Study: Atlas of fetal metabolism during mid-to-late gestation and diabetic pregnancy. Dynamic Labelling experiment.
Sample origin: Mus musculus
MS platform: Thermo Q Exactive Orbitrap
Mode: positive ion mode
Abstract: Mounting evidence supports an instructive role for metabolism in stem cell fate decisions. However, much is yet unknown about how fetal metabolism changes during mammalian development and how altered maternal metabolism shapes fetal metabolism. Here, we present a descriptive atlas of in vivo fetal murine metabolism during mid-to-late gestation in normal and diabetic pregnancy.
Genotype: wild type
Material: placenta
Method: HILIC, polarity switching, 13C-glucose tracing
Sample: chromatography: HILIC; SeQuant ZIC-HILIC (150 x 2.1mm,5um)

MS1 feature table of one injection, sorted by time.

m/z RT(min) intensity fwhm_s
452.3203 0.35 3.1e3 27
249.1847 0.35 2.9e3 33
200.1643 0.40 3.2e3 17
235.0747 0.40 2.9e3 26
72.0450 0.40 2.4e3 26
283.1737 0.46 3.9e3 56
541.9818 0.46 3.7e3 17
371.3148 0.46 2.9e3 33
88.0761 0.51 9.0e4 83
318.9381 0.51 4.0e3 66
169.0969 0.51 3.8e3 66
284.1487 0.51 3.6e3 43
126.1106 0.51 2.5e3 16
130.1590 0.57 7.3e4 20
123.0666 0.57 5.0e3 40
197.1282 0.57 4.7e3 66
254.1069 0.57 3.8e3 53
313.3204 0.57 3.1e3 36
200.2007 0.57 3.0e3 43
148.1119 0.62 3.5e3 59
213.1480 0.62 2.8e3 20
95.0607 0.68 8.4e4 26
90.0918 0.68 6.2e4 36
578.2724 0.68 3.0e3 63
348.9055 0.68 3.0e3 43
394.1883 0.68 2.8e3 26
486.2794 0.73 4.9e3 66
296.0510 0.73 3.8e3 40
518.8993 0.73 3.5e3 46
328.2015 0.73 3.3e3 40
242.2223 0.73 2.6e3 23
228.0060 0.79 3.6e3 46
168.1129 0.79 3.3e3 36
207.0175 0.79 3.3e3 40
252.0247 0.84 4.4e3 50
130.1590 0.90 7.1e4 43
256.0585 0.90 5.0e3 56
279.1006 0.90 3.8e3 43
254.1495 0.90 3.2e3 40
266.9140 0.90 3.1e3 36
415.0128 0.90 3.0e3 43
145.0970 0.90 2.5e3 49
340.3201 0.90 2.5e3 59
112.1084 0.95 4.5e4 72
88.0398 0.95 4.0e3 46
250.9995 0.95 4.0e3 36
101.0713 0.95 3.9e3 66
97.0764 0.95 3.8e3 43
150.0913 0.95 2.4e3 17
335.1569 1.01 4.2e3 66
146.1174 1.01 3.8e3 20
438.3776 1.01 3.6e3 50
339.6205 1.01 3.6e3 30
208.0965 1.01 2.6e3 30
212.1054 1.06 3.5e4 86
79.0241 1.06 8.0e3 33
246.1331 1.06 5.0e3 53
199.0961 1.06 4.7e3 59
426.8829 1.06 3.5e3 17
99.0920 1.06 3.1e3 17
619.9595 1.06 3.0e3 26
194.1288 1.06 2.7e3 26
95.0608 1.12 8.4e4 55
112.0761 1.12 1.1e4 33
295.9721 1.12 3.1e3 66
318.1692 1.12 2.8e3 49
141.0657 1.17 4.2e3 40
183.1379 1.17 3.6e3 46
257.1640 1.17 3.2e3 23
400.8863 1.17 3.0e3 26
143.1541 1.23 1.2e4 40
391.9596 1.23 8.1e3 89
212.0776 1.23 7.4e3 72
406.2017 1.23 5.2e3 89
155.1177 1.23 3.4e3 23
241.2159 1.23 3.2e3 33
537.0150 1.23 3.1e3 23
259.1686 1.23 3.1e3 66
184.1329 1.23 3.0e3 53
424.1850 1.28 3.9e3 46
176.0917 1.28 3.8e3 20
187.0963 1.28 3.8e3 53
255.2313 1.28 3.1e3 16
136.0868 1.34 4.1e3 13
101.1077 1.34 3.5e3 63
356.0602 1.34 2.8e3 26
294.0320 1.39 4.5e3 20
168.1017 1.39 3.9e3 23
141.1021 1.39 3.8e3 30
169.1334 1.39 3.4e3 23
284.1487 1.39 3.4e3 20
145.9853 1.39 3.2e3 30
146.0810 1.39 2.9e3 20
90.0918 1.45 6.4e4 19
292.0349 1.45 1.3e4 23
112.1091 1.50 3.3e4 13
503.1219 1.50 3.9e3 26
139.0864 1.50 3.8e3 63
754.5353 1.80 1.1e5 21
647.4575 1.85 7.9e4 30
